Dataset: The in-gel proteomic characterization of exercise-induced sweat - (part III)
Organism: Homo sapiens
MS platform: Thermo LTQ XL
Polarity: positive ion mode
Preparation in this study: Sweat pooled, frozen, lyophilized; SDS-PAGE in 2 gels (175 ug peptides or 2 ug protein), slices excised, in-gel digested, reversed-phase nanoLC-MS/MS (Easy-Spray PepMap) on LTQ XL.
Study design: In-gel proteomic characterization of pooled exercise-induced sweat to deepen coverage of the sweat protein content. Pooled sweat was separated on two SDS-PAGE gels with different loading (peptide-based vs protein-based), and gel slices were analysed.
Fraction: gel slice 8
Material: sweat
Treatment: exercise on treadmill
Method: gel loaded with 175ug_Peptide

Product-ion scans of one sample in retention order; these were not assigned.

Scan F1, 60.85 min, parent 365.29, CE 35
210.02 21
223.03 92
224.04 13
251.19 11
301.45 20
317.15 14
319.12 11
323.20 10
324.06 20
335.19 14
337.04 34
344.98 20
346.34 19
347.12 100

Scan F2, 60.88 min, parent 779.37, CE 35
480.37 21
551.26 24
631.77 11
647.37 13
649.32 12
664.39 49
666.50 22
733.45 12
734.51 13
744.33 15
751.43 39
758.87 29
761.09 100
762.34 66

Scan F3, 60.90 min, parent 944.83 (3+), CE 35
456.81 14
685.30 13
726.57 11
831.73 9
899.49 11
901.56 12
905.99 15
908.56 16
911.71 9
923.61 100
926.24 37
927.49 14
1171.38 9
1357.81 11

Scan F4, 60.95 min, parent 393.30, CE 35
229.03 10
281.31 36
318.97 13
321.38 10
325.16 11
347.05 18
349.16 23
351.29 13
352.36 37
357.06 12
365.38 26
375.08 100
376.19 46
378.00 11

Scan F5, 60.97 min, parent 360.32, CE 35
209.44 8
212.15 11
274.83 7
290.99 9
298.95 8
301.19 10
316.63 8
319.15 35
332.07 8
333.17 11
337.14 7
340.25 8
342.00 100
343.12 28

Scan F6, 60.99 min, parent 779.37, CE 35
437.31 10
480.18 9
533.42 11
551.20 20
552.27 9
664.42 35
666.29 40
734.31 10
743.48 9
744.28 20
751.35 31
760.55 11
761.34 65
762.43 100

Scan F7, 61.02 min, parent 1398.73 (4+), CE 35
967.31 33
1265.84 36
1315.28 39
1322.77 42
1346.89 35
1354.21 40
1379.78 46
1382.71 49
1453.60 100
1491.16 80
1566.23 34
1572.22 62
1605.04 69
1643.51 68

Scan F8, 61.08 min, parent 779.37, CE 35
480.29 24
534.23 25
551.34 39
647.41 14
648.40 14
664.39 48
666.37 77
733.59 22
734.54 19
744.46 33
751.30 48
760.79 26
761.48 79
762.52 100

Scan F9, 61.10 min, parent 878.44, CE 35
664.53 10
692.50 7
761.38 11
763.56 6
764.82 7
765.42 43
779.52 7
833.58 11
843.48 15
849.73 7
850.48 35
859.55 13
860.48 53
861.46 100

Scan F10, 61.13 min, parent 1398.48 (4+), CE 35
1334.21 54
1344.40 59
1382.29 56
1453.21 79
1454.07 87
1491.99 71
1534.60 52
1572.18 67
1572.85 67
1599.23 64
1604.86 100
1630.04 71
1681.36 51
1685.73 61

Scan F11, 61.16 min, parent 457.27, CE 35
243.09 10
323.08 11
337.23 10
343.20 14
381.10 11
411.29 13
413.02 15
415.89 12
421.38 14
428.52 10
429.21 14
437.10 19
439.03 100
440.24 19

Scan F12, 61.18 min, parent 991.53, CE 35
746.45 17
761.21 17
764.72 13
860.71 21
876.63 13
878.45 73
913.71 12
946.48 25
954.32 16
956.38 12
963.52 68
972.58 31
973.52 93
974.66 100

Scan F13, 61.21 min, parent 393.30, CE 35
281.17 43
313.43 12
337.00 14
346.53 9
347.43 12
349.23 19
352.00 34
362.05 12
365.00 31
373.07 18
374.38 11
375.04 100
376.21 18
377.37 9

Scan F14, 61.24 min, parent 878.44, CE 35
650.48 11
692.51 8
747.41 8
748.49 8
761.43 11
765.48 49
779.50 11
832.41 14
833.40 17
843.39 19
850.42 57
859.44 14
860.47 95
861.48 100

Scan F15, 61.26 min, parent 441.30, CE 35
314.58 21
315.27 22
328.11 16
360.42 9
384.61 8
395.40 11
396.83 13
398.42 10
400.83 10
413.19 43
420.81 20
421.83 9
422.91 100
424.13 25

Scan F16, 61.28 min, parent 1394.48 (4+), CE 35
1045.62 11
1343.72 13
1374.22 12
1375.02 26
1378.92 100
1413.87 10
1445.92 15
1464.52 13
1486.27 16
1507.75 13
1566.60 11
1571.75 14
1600.18 19
1637.70 11

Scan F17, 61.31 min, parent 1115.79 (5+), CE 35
964.05 16
1056.34 17
1099.89 44
1103.26 100
1175.35 15
1194.51 10
1212.93 19
1224.03 13
1229.17 34
1257.00 15
1257.90 10
1343.01 11
1343.68 14
1446.08 20

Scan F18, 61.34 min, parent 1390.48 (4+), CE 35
951.24 46
1201.62 29
1329.94 30
1343.72 38
1375.55 36
1429.48 38
1437.24 28
1438.32 52
1474.87 32
1480.52 100
1524.09 35
1561.30 46
1594.24 36
1632.78 40

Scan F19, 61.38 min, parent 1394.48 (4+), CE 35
927.44 18
959.33 14
1304.06 15
1320.37 14
1343.48 26
1370.37 14
1374.49 43
1378.74 100
1445.61 13
1480.75 14
1485.84 25
1567.07 16
1638.17 12
1830.36 22

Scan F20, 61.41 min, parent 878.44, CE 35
664.32 15
761.38 16
762.58 10
763.52 12
764.94 16
765.58 50
779.33 14
833.58 22
843.18 18
849.67 15
850.57 52
859.68 36
860.52 100
861.46 93

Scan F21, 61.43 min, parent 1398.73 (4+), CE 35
1275.08 55
1323.89 69
1334.94 86
1343.63 85
1380.35 58
1382.16 59
1453.25 53
1491.36 85
1521.84 64
1534.75 55
1572.11 100
1573.11 56
1605.30 98
1643.67 57

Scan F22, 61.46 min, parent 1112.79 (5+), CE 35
958.89 89
1053.39 50
1065.80 32
1093.84 48
1094.66 49
1169.65 24
1171.53 31
1201.19 25
1207.23 31
1225.02 100
1251.20 33
1282.19 24
1334.28 24
1429.10 25

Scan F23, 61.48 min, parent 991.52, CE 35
551.34 13
777.68 13
854.88 9
860.43 11
861.45 9
876.60 14
878.59 37
892.53 11
920.69 8
956.65 9
963.56 50
972.83 46
973.66 100
974.63 51

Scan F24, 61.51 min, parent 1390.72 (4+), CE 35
1289.13 55
1344.52 53
1357.29 51
1371.01 66
1372.08 100
1373.22 91
1462.50 52
1505.61 69
1523.95 62
1555.95 88
1568.05 52
1626.97 76
1665.00 67
1708.76 59

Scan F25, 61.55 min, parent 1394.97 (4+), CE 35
1320.45 20
1343.03 12
1343.86 14
1348.58 17
1369.92 22
1374.83 29
1378.46 11
1379.10 100
1445.76 20
1465.78 13
1485.88 14
1566.78 26
1599.73 16
1638.82 17

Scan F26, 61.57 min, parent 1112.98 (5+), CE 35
837.04 24
1049.65 41
1053.29 48
1068.44 25
1071.73 23
1092.69 32
1093.78 41
1094.52 100
1095.49 25
1171.18 31
1196.39 43
1201.53 44
1225.18 26
1282.16 37

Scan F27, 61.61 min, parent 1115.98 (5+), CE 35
963.66 20
964.56 35
1094.59 20
1095.58 21
1096.29 18
1097.53 56
1099.74 38
1100.64 18
1103.31 100
1104.14 18
1209.53 18
1229.54 18
1285.77 34
1343.55 29

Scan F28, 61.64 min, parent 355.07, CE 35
267.00 100
284.94 16
308.88 4
310.98 5
312.52 2
313.98 5
319.26 3
326.77 2
334.95 4
336.86 25
337.86 4
339.16 5
355.04 4

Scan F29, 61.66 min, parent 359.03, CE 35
212.12 8
225.91 3
245.08 4
264.91 4
268.93 6
270.05 4
313.07 3
314.23 5
318.03 6
331.15 7
338.98 8
340.90 100
342.17 7
358.81 10

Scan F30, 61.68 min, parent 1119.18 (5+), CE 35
969.69 30
982.79 29
1046.75 36
1072.63 78
1082.84 48
1099.82 24
1100.72 100
1175.61 28
1204.02 58
1232.97 43
1261.37 31
1274.18 26
1453.25 31
1454.19 29

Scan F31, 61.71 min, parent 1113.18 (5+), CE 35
969.11 17
1048.59 20
1052.75 16
1066.79 60
1068.69 16
1076.81 18
1085.40 17
1090.22 18
1092.37 30
1094.00 17
1094.73 100
1095.79 34
1225.08 19
1251.31 19

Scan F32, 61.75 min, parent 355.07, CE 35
267.05 100
284.96 12
311.02 5
335.10 2
336.92 34
337.95 4
339.07 3
354.94 4

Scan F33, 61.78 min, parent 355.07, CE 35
266.96 100
284.93 15
310.87 3
313.95 4
326.72 4
336.85 29
339.14 4
354.92 4

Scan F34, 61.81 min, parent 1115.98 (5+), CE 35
844.98 29
1015.80 35
1069.93 30
1092.64 33
1097.44 95
1098.39 33
1099.55 73
1100.29 33
1103.15 100
1229.20 38
1240.86 33
1333.61 29
1343.56 41
1445.79 32

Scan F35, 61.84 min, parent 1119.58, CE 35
967.05 24
983.78 27
989.39 29
1010.87 27
1073.81 39
1084.05 60
1084.96 39
1092.43 37
1093.76 26
1097.60 23
1098.61 23
1101.69 100
1102.80 72
1103.61 31

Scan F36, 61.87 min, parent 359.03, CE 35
229.85 4
269.09 6
270.12 7
314.89 11
317.80 8
323.14 5
327.01 8
331.19 6
338.90 10
340.36 19
341.02 100
342.08 8
343.05 5
358.84 16

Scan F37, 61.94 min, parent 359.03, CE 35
269.07 3
270.07 9
306.84 3
312.93 3
314.08 3
314.90 6
317.93 6
322.89 6
326.97 4
331.10 4
338.96 5
340.92 100
341.84 5
358.64 9

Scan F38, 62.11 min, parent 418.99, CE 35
324.69 5
330.14 3
360.78 5
373.05 4
374.85 7
377.94 9
380.92 3
382.92 8
399.18 4
400.30 11
400.97 100
401.86 10
403.14 14
418.73 11

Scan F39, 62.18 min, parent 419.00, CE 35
324.91 5
329.06 4
358.73 3
360.92 3
372.86 3
374.61 6
377.91 7
380.95 4
382.99 8
390.82 4
400.86 100
401.80 8
403.04 11
418.83 12

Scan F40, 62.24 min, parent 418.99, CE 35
330.04 5
372.83 3
374.79 5
375.82 3
377.60 8
378.68 2
380.99 3
383.02 7
398.89 4
400.30 12
400.93 100
401.93 8
402.95 10
418.73 10

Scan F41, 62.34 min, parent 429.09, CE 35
341.10 70
358.78 5
370.99 4
374.89 12
382.87 5
385.90 4
387.91 8
390.74 5
392.78 21
393.87 8
409.11 9
410.76 100
411.90 16
428.89 17

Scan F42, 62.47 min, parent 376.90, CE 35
250.96 3
280.91 34
299.02 11
302.10 2
335.81 3
338.66 4
340.71 12
341.84 6
350.41 2
356.81 8
358.08 20
358.88 100
359.90 11
376.80 16

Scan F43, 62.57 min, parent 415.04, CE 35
327.05 89
344.58 7
370.85 10
371.73 6
376.95 3
378.91 11
386.89 5
388.12 4
394.78 5
396.08 6
396.85 100
397.82 12
398.95 4
414.65 19

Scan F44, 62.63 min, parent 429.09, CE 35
341.05 63
358.41 6
374.74 5
382.85 3
384.70 5
388.03 4
390.95 6
392.96 9
400.79 7
401.94 3
408.85 5
410.78 100
411.73 19
428.77 10

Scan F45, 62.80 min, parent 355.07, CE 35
266.97 100
268.95 2
284.93 14
336.84 30
337.77 3
339.07 5
354.95 4

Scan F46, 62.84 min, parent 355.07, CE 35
266.97 100
284.88 13
326.84 2
336.79 25
337.75 4
339.00 5

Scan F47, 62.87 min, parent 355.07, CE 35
267.02 100
284.83 15
336.86 27
338.00 5
339.10 3
354.74 2

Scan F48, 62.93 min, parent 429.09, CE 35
341.08 77
358.42 7
374.64 10
382.94 4
384.82 6
387.81 4
392.64 13
393.60 6
400.97 6
408.94 9
410.73 100
411.79 18
412.71 6
428.70 19

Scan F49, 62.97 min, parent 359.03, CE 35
269.01 7
270.01 5
271.10 5
314.66 4
317.70 3
322.88 3
330.87 4
338.81 2
340.83 100
341.76 13
342.78 3
358.74 16

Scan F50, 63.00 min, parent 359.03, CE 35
268.99 4
270.01 7
270.90 4
314.90 5
315.86 3
317.95 4
322.96 3
326.84 3
330.92 6
332.06 3
338.87 5
340.89 100
341.75 11
358.75 14

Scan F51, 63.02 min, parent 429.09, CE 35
334.81 4
341.06 77
356.85 3
358.13 5
374.76 9
382.71 4
384.72 7
385.96 3
388.00 4
392.84 7
400.88 4
410.76 100
411.81 13
428.90 8

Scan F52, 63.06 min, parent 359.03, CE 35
268.26 2
269.05 3
269.94 8
270.97 3
314.84 5
315.92 3
323.07 2
327.00 5
331.16 3
338.91 2
340.31 8
340.92 100
341.79 9
358.68 12

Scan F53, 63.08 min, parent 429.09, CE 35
335.00 8
341.09 77
352.55 4
357.43 4
358.42 8
374.78 5
384.79 4
387.51 5
392.73 13
400.93 5
408.92 4
410.74 100
411.82 14
428.91 9

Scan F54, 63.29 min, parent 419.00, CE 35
329.96 2
374.71 4
375.67 3
377.81 2
382.88 4
390.76 4
398.60 3
400.32 11
401.04 100
403.16 9
418.82 9

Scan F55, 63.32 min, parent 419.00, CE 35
372.95 2
374.92 8
375.74 2
377.77 2
382.76 5
400.88 100
401.97 9
403.03 10
418.68 13

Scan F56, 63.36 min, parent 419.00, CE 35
324.95 2
330.12 3
372.91 2
374.40 3
377.79 4
382.88 2
391.05 3
398.86 4
400.18 6
400.89 100
401.91 12
403.03 11
418.77 15

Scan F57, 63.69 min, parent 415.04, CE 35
326.98 68
344.76 11
352.94 3
369.01 2
369.94 3
370.86 5
373.95 3
376.91 3
378.98 9
386.87 7
387.84 3
396.85 100
397.88 8
399.01 4

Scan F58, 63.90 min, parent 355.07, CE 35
267.01 100
284.91 11
336.78 30
337.76 3
339.13 3

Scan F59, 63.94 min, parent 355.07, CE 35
267.01 100
269.16 2
284.47 2
285.09 11
310.67 3
318.95 2
336.77 28
339.00 5
354.93 5

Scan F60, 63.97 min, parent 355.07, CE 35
267.02 100
284.80 11
310.86 4
336.81 29
337.94 4
339.16 5
354.82 5
